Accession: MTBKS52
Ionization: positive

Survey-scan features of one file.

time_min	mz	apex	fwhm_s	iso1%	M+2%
9.75	102.094	1.0e1	2	-	-
9.75	100.016	8.1e0	5	-	-
9.76	115.968	1.9e1	9	-	-
9.77	109.027	3.0e0	6	-	-
9.78	109.524	4.1e0	6	-	-
9.78	130.009	7.1e0	4	-	-
9.78	144.983	6.1e0	3	-	-
9.78	164.005	4.1e0	4	-	-
9.78	139.022	3.0e0	3	-	-
9.80	101.072	7.1e0	5	-	-
9.81	140.995	1.1e1	7	-	-
9.82	139.993	2.6e1	9	-	-
9.82	102.089	4.1e0	3	-	-
9.83	304.874	3.0e0	3	-	-
9.85	100.957	2.0e0	4	-	-
9.86	143.964	1.7e1	10	-	-
9.86	147.931	3.0e0	8	-	-
9.87	110.520	7.1e0	4	-	-
9.87	116.976	3.0e0	4	-	-
9.89	184.989	2.1e1	4	-	-
9.89	110.021	3.5e1	23	-	-
9.89	154.991	1.7e1	11	-	-
9.90	142.994	5.1e0	6	-	-
9.90	195.917	3.0e0	5	-	-
9.91	241.891	1.9e1	9	-	-
9.92	147.931	3.0e0	8	-	-
9.93	100.508	1.9e1	4	-	-
9.94	171.997	1.0e1	4	-	-
9.97	101.012	5.1e0	5	-	-
9.98	111.986	1.6e1	5	-	-
9.99	100.512	2.5e1	8	-	-
9.99	184.993	2.0e1	3	-	-
9.99	135.122	3.0e0	5	-	-
9.99	188.990	3.0e0	3	-	-
10.00	112.521	1.7e1	15	-	-
10.00	111.522	1.7e1	16	-	-
10.00	204.971	4.1e0	3	-	-
10.01	115.967	1.6e1	8	-	-
10.02	112.965	1.3e1	9	-	-
10.03	303.890	7.1e0	5	-	-
10.03	125.972	6.1e0	3	-	-
10.03	109.524	2.0e0	5	-	-
10.04	154.993	2.4e1	2	-	-
10.04	101.504	3.0e0	3	-	-
10.04	161.969	3.0e0	3	-	-
10.06	415.222	1.3e1	5	-	-
10.06	101.067	8.5e0	6	-	-
10.07	130.011	9.1e0	5	-	-
10.07	110.521	7.1e0	6	-	-
10.09	128.954	4.0e1	12	-	-
10.09	100.510	2.8e1	14	-	-
10.09	156.976	1.2e1	3	-	-
10.09	164.002	5.0e0	4	-	-
10.10	110.019	2.8e1	6	-	-
10.11	184.986	1.9e1	12	-	-
10.11	158.008	1.5e1	7	-	-
10.11	101.516	3.2e0	4	-	-
10.12	135.115	6.1e0	8	-	-
10.13	111.523	2.2e1	11	-	-
10.13	115.966	1.4e1	5	-	-
10.13	145.928	1.0e1	4	-	-
10.13	100.956	2.6e0	7	-	-
10.14	109.023	6.1e0	3	-	-
10.14	146.984	5.1e0	7	-	-
10.15	147.969	6.6e0	5	-	-
10.15	182.193	3.0e0	5	-	-
10.16	659.380	2.6e1	12	-	-
10.16	346.303	1.6e1	4	-	-
10.16	145.939	1.2e1	8	-	-
10.16	259.900	5.0e0	3	-	-
10.16	732.306	7.1e0	6	-	-
10.17	694.406	2.7e1	3	-	-
10.17	515.331	8.1e0	5	-	-
10.17	101.070	7.1e0	5	-	-
10.18	153.990	7.8e0	4	-	-
10.18	369.146	4.1e0	6	-	-
10.19	182.990	1.7e1	6	-	-
10.19	144.979	7.1e0	2	-	-
10.19	102.126	4.1e0	6	-	-
10.19	110.527	3.0e0	4	-	-
10.20	699.362	3.0e1	9	-	-
10.20	143.968	2.1e1	6	-	-
10.20	131.977	4.1e0	4	-	-
10.21	497.332	2.5e1	5	-	-
10.21	381.270	1.4e1	3	-	-
10.21	201.020	8.1e0	4	-	-
10.21	117.966	5.3e0	4	-	-
10.21	701.325	4.1e0	4	-	-
10.21	139.994	2.7e1	7	-	-
10.21	172.002	1.1e1	6	-	-
10.22	115.969	2.4e1	7	-	-
10.22	660.383	1.1e1	9	-	-
10.22	102.093	7.1e0	4	-	-
10.22	127.979	4.1e0	2	-	-
10.23	110.520	9.1e0	3	-	-
10.24	390.334	1.2e1	5	-	-
10.24	163.986	7.1e0	4	-	-
10.25	110.969	3.0e0	4	-	-
10.25	331.869	2.0e0	4	-	-
10.27	159.973	1.1e1	5	-	-
10.27	366.660	4.1e0	2	-	-
10.27	169.978	1.7e1	5	-	-
10.27	187.954	4.1e0	4	-	-
10.27	487.270	2.0e0	4	-	-
10.28	730.305	2.7e1	7	-	-
10.28	367.159	2.4e1	11	-	-
10.28	335.255	1.2e1	5	-	-
10.28	171.994	6.1e0	5	-	-
10.29	130.971	3.7e1	12	-	-
10.29	129.952	4.1e0	3	-	-
10.30	354.282	1.1e1	3	-	-
10.30	156.987	8.1e0	3	-	-
10.30	143.047	4.1e0	5	-	-
10.30	427.116	2.0e0	3	-	-
10.31	112.522	1.4e1	3	-	-
10.31	159.973	1.1e1	5	-	-
10.31	114.081	3.0e0	4	-	-
10.32	102.007	3.0e0	4	-	-
10.32	223.987	5.1e0	5	-	-
10.32	201.007	5.1e0	5	-	-
10.32	171.154	4.1e0	5	-	-
10.32	450.215	2.0e0	4	-	-
10.33	111.524	2.0e1	2	-	-
10.33	101.067	8.1e0	9	-	-
10.33	244.882	3.7e0	3	-	-
10.34	145.930	8.3e0	3	-	-
10.34	114.972	7.1e0	3	-	-
10.34	114.018	5.1e0	4	-	-
10.34	219.172	2.0e0	5	-	-
10.35	141.001	1.0e1	4	-	-
10.37	241.887	2.4e1	5	-	-
10.37	346.306	1.5e1	4	-	-
10.37	158.005	1.5e1	18	-	-
10.37	163.996	8.1e0	5	-	-
10.37	101.513	6.1e0	3	-	-
10.38	111.983	2.4e1	5	-	-
10.38	154.994	2.3e1	5	-	-
10.38	492.269	1.0e1	6	-	-
10.38	696.417	6.1e0	4	-	-
10.38	242.895	5.1e0	5	-	-
10.38	498.340	4.5e0	3	-	-
10.38	286.619	3.0e0	4	-	-
10.38	291.909	2.0e0	4	-	-
10.38	184.985	2.0e1	4	-	-
10.38	360.314	7.1e0	5	-	-
10.38	129.953	6.1e0	5	-	-
10.38	199.997	4.1e0	4	-	-
10.39	102.094	8.8e0	3	-	-
10.40	476.282	3.5e1	3	-	-
10.40	617.259	5.1e0	5	-	-
10.40	127.974	3.0e0	4	-	-
10.41	368.151	1.1e1	6	-	-
10.42	243.892	6.1e0	4	-	-
10.42	114.974	6.1e0	5	-	-
10.42	446.259	2.0e0	4	-	-
10.43	497.321	2.3e1	6	-	-
10.43	130.011	8.1e0	4	-	-
10.44	115.970	2.2e1	9	-	-
10.44	145.931	1.0e1	5	-	-
10.44	571.247	8.8e0	5	-	-
10.44	101.965	3.0e0	4	-	-
10.45	335.262	3.3e1	3	-	-
10.45	261.231	2.7e1	6	-	-
10.45	367.148	2.5e1	7	-	-
10.45	145.961	1.1e1	6	-	-
10.46	110.521	1.2e1	2	-	-
10.47	112.520	1.5e1	6	-	-
10.47	367.661	7.1e0	5	-	-
10.47	125.981	5.0e0	2	-	-
10.47	596.261	3.0e0	6	-	-
10.48	110.021	3.5e1	19	-	-
10.48	241.890	1.9e1	11	-	-
10.48	700.368	1.5e1	10	-	-
10.48	114.016	6.1e0	3	-	-
10.48	287.628	5.1e0	4	-	-
10.49	286.125	8.9e0	3	-	-
10.49	101.075	6.1e0	2	-	-
10.49	112.962	1.2e1	10	-	-
10.49	171.997	1.0e1	3	-	-
10.50	130.972	3.7e1	10	-	-
10.50	497.310	2.2e1	4	-	-
10.50	367.646	1.2e1	4	-	-
10.51	117.962	1.0e1	5	-	-
10.51	146.987	3.0e0	4	-	-
10.52	469.130	5.7e0	5	-	-
10.52	102.131	4.1e0	4	-	-
10.53	732.313	1.0e1	3	-	-
10.53	168.989	2.0e0	7	-	-
10.54	695.412	1.3e1	5	-	-
10.54	458.297	4.1e0	3	-	-
10.54	573.222	4.1e0	4	-	-
10.56	114.972	6.4e0	6	-	-
10.56	522.975	2.0e0	6	-	-
10.57	145.931	1.0e1	5	-	-
10.58	115.968	1.8e1	5	-	-
10.59	111.523	2.5e1	16	-	-
10.60	112.522	1.1e1	6	-	-
10.60	171.993	9.2e0	3	-	-
10.60	168.989	2.0e0	7	-	-
10.60	110.022	3.3e1	7	-	-
10.60	108.969	3.0e0	3	-	-
10.62	694.408	1.8e1	5	-	-
10.62	101.071	7.9e0	8	-	-
10.62	102.039	4.1e0	4	-	-
10.62	273.174	2.0e0	4	-	-
10.63	492.278	1.8e1	5	-	-
10.63	354.284	1.8e1	4	-	-
10.63	138.978	5.1e0	7	-	-
10.63	382.351	3.0e0	6	-	-
10.64	144.988	6.2e0	5	-	-
10.64	137.964	4.1e0	4	-	-
10.65	184.990	2.4e1	32	-	-
10.65	112.516	1.5e1	6	-	-
10.65	478.292	3.7e0	3	-	-
10.66	111.981	1.6e1	5	-	-
10.66	114.019	5.1e0	8	-	-
10.66	795.198	2.0e0	3	-	-
10.67	154.996	1.8e1	4	-	-
10.67	112.964	1.5e1	8	-	-
10.68	694.416	1.6e1	6	-	-
10.68	477.293	1.4e1	5	-	-
10.69	261.222	8.1e0	5	-	-
10.69	142.987	5.9e0	3	-	-
10.69	286.629	5.1e0	3	-	-
10.70	103.958	3.0e0	5	-	-
10.71	165.988	8.7e0	4	-	-
10.71	229.153	5.1e0	4	-	-
10.71	115.969	2.1e1	7	-	-
10.71	492.269	1.2e1	5	-	-
10.71	114.972	1.2e1	9	-	-
10.71	117.931	3.0e0	4	-	-
10.72	110.021	3.6e1	99	-	-
10.73	101.964	5.1e0	4	-	-
10.73	101.015	4.1e0	7	-	-
10.73	129.961	4.1e0	4	-	-
10.74	186.965	3.8e1	7	-	-
10.74	130.974	2.9e1	4	-	-
10.74	201.020	5.1e0	9	-	-
10.74	179.001	3.0e0	4	-	-
10.74	314.922	2.0e0	7	-	-
10.75	111.986	1.8e1	4	-	-
10.76	353.273	3.5e1	7	-	-
10.76	519.328	3.0e1	4	-	-
10.76	142.962	9.2e0	4	-	-
10.77	171.992	6.1e0	5	-	-
10.77	265.878	2.0e0	4	-	-
10.78	115.972	1.9e1	3	-	-
10.78	694.404	1.5e1	8	-	-
10.78	142.993	8.1e0	6	-	-
10.78	130.015	7.1e0	5	-	-
10.78	102.128	4.1e0	6	-	-
10.78	102.036	3.0e0	5	-	-
10.78	172.995	3.0e0	4	-	-
10.79	128.957	3.1e1	4	-	-
10.79	595.301	1.0e1	4	-	-
10.80	130.969	3.0e1	15	-	-
10.80	103.965	4.1e0	4	-	-
10.81	139.032	3.0e0	3	-	-
10.81	314.922	2.0e0	7	-	-
10.82	476.291	3.6e1	7	-	-
10.82	145.930	1.0e1	6	-	-
10.82	165.993	7.1e0	8	-	-
10.82	115.968	2.3e1	18	-	-
10.82	145.961	1.3e1	3	-	-
10.82	101.069	7.1e0	5	-	-
10.83	169.977	1.4e1	7	-	-
10.84	111.522	2.3e1	16	-	-
10.84	169.986	1.2e1	4	-	-
10.84	477.294	1.2e1	3	-	-
10.84	117.966	9.1e0	3	-	-
10.84	125.968	4.1e0	5	-	-
10.85	184.991	2.1e1	9	-	-
10.85	111.980	1.8e1	5	-	-
10.85	100.014	1.0e1	4	-	-
10.85	110.518	5.1e0	7	-	-
10.85	102.094	3.0e0	2	-	-
10.86	126.963	6.1e0	4	-	-
10.86	104.111	2.0e0	5	-	-
10.87	120.020	2.0e0	7	-	-
10.87	103.967	2.0e0	2	-	-
10.88	171.995	7.3e0	4	-	-
10.89	113.019	1.7e1	16	-	-
10.89	101.076	6.1e0	4	-	-
10.90	140.993	1.2e1	4	-	-
10.90	159.964	7.6e0	4	-	-
10.90	244.892	3.0e0	5	-	-
10.92	101.072	8.9e0	2	-	-
10.93	519.341	3.3e1	7	-	-
10.93	159.971	1.3e1	3	-	-
10.93	577.284	6.1e0	4	-	-
10.93	127.963	6.1e0	3	-	-
10.93	102.041	2.7e0	4	-	-
10.96	505.264	3.3e1	9	-	-
10.96	487.268	3.1e1	5	-	-
10.96	140.998	1.8e1	4	-	-
10.96	335.254	1.0e1	5	-	-
10.96	281.100	4.1e0	5	-	-
10.96	143.046	3.0e0	4	-	-
10.97	128.953	3.2e1	5	-	-
10.97	241.893	2.1e1	5	-	-
10.97	111.984	1.6e1	4	-	-
10.97	142.994	8.0e0	5	-	-
10.97	577.284	6.1e0	4	-	-
10.97	126.970	5.1e0	5	-	-
10.97	102.128	5.1e0	11	-	-
10.98	527.237	1.9e1	6	-	-
10.98	117.966	1.0e1	7	-	-
10.98	102.093	4.1e0	5	-	-
10.98	114.017	7.1e0	11	-	-
10.99	109.023	4.1e0	4	-	-
11.00	143.964	2.1e1	8	-	-
11.00	130.007	5.1e0	4	-	-
11.00	111.914	2.0e0	3	-	-
11.00	282.094	2.0e0	3	-	-
11.01	334.257	3.4e1	6	-	-
11.01	110.521	6.1e0	3	-	-
11.01	247.883	2.0e0	6	-	-
11.02	100.961	4.1e0	5	-	-
11.03	142.962	8.2e0	7	-	-
11.04	184.986	2.1e1	5	-	-
11.04	182.985	1.9e1	8	-	-
11.04	101.070	9.1e0	4	-	-
11.05	130.012	7.1e0	5	-	-
11.06	100.511	3.2e1	43	-	-
11.06	145.966	8.0e0	6	-	-
11.06	534.228	5.1e0	4	-	-
11.06	109.103	3.0e0	3	-	-
11.06	109.524	3.0e0	5	-	-
11.08	223.989	5.1e0	4	-	-
11.09	100.015	1.0e1	6	-	-
11.09	163.990	6.1e0	4	-	-
11.09	487.245	2.5e1	5	-	-
11.09	143.960	2.1e1	3	-	-
11.09	527.243	1.4e1	7	-	-
11.09	480.309	4.1e0	7	-	-
11.10	140.998	1.9e1	9	-	-
11.10	524.191	3.0e0	2	-	-
11.11	112.522	1.8e1	19	-	-
11.11	633.224	1.7e1	3	-	-
11.11	240.109	6.1e0	5	-	-
11.11	139.031	3.0e0	4	-	-
11.12	117.932	4.1e0	6	-	-
11.13	101.010	6.1e0	3	-	-
11.13	101.976	3.0e0	4	-	-
11.13	246.875	2.0e0	5	-	-
11.14	154.990	2.0e1	2	-	-
11.14	144.987	1.0e1	5	-	-
11.14	100.011	8.1e0	10	-	-
11.14	338.278	6.1e0	5	-	-
11.15	505.267	3.1e1	5	-	-
11.15	632.225	1.1e1	5	-	-
11.15	578.262	3.0e0	4	-	-
11.15	558.179	1.2e1	3	-	-
11.16	114.018	8.1e0	2	-	-
11.16	127.970	4.1e0	6	-	-
11.16	470.235	3.0e0	4	-	-
11.17	186.969	3.2e1	3	-	-
11.17	114.979	9.0e0	5	-	-
11.17	124.964	6.1e0	4	-	-
11.17	130.003	5.1e0	8	-	-
11.18	139.992	3.6e1	52	-	-
11.18	149.133	2.0e0	3	-	-
11.19	498.337	4.1e0	4	-	-
11.20	110.971	3.0e0	5	-	-
11.20	169.978	1.3e1	4	-	-
11.20	282.094	3.0e0	5	-	-
11.22	186.963	3.7e1	7	-	-
11.22	115.968	2.2e1	6	-	-
11.22	242.889	4.1e0	4	-	-
11.22	116.979	2.0e0	5	-	-
11.23	154.993	1.6e1	2	-	-
11.23	149.953	6.8e0	5	-	-
11.23	581.301	6.1e0	6	-	-
11.24	497.311	2.1e1	4	-	-
11.24	163.042	3.0e0	4	-	-
11.25	184.989	3.3e1	7	-	-
11.25	158.003	1.3e1	4	-	-
11.26	128.956	3.2e1	22	-	-
11.26	334.251	2.9e1	8	-	-
11.26	601.271	6.1e0	2	-	-
11.27	113.021	1.7e1	10	-	-
11.27	241.895	1.7e1	7	-	-
11.27	155.989	4.1e0	5	-	-
11.28	100.013	1.0e1	3	-	-
11.28	117.964	9.1e0	9	-	-
11.29	507.269	1.7e1	9	-	-
11.30	488.256	2.8e1	12	-	-
11.31	169.983	8.8e0	10	-	-
11.31	158.010	1.0e1	3	-	-
11.31	112.965	9.7e0	7	-	-
11.31	528.250	7.1e0	4	-	-
11.32	580.308	1.3e1	3	-	-
11.32	102.511	3.0e0	3	-	-
11.33	281.090	7.1e0	5	-	-
11.34	159.968	9.1e0	4	-	-
11.34	114.978	7.1e0	3	-	-
11.34	100.009	6.2e0	4	-	-
11.35	579.298	3.6e1	3	-	-
11.36	111.522	2.9e1	52	-	-
11.36	112.519	1.8e1	10	-	-
